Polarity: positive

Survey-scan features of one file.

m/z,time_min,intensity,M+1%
987.604,4.05,1.0e4,-
730.675,4.05,7.7e3,113
603.583,4.06,5.0e4,-
599.377,4.06,4.8e4,-
594.779,4.06,4.5e4,-
599.979,4.06,3.9e4,-
600.770,4.06,3.6e4,57
600.366,4.06,3.5e4,-
744.963,4.06,3.5e4,46
745.216,4.06,2.5e4,-
604.572,4.06,2.5e4,-
607.371,4.06,2.2e4,-
743.180,4.06,2.1e4,71
592.965,4.06,1.9e4,-
744.704,4.06,1.7e4,-
752.205,4.06,1.6e4,-
995.922,4.06,1.6e4,149
607.951,4.06,1.6e4,-
605.748,4.06,1.5e4,-
997.566,4.06,1.5e4,158
596.947,4.06,1.5e4,-
741.187,4.06,1.5e4,-
742.917,4.06,1.2e4,-
600.973,4.06,1.1e4,-
506.973,4.06,1.1e4,-
498.808,4.06,9.9e3,103
608.178,4.06,4.8e4,-
751.703,4.06,4.2e4,-
600.572,4.06,4.2e4,62
613.377,4.06,3.9e4,-
608.783,4.06,3.7e4,-
609.574,4.06,3.6e4,-
755.970,4.06,3.1e4,46
751.453,4.06,3.0e4,-
756.219,4.06,2.7e4,-
625.176,4.06,2.4e4,-
624.977,4.06,2.3e4,-
754.440,4.06,2.2e4,57
607.171,4.06,2.1e4,-
506.146,4.06,2.0e4,-
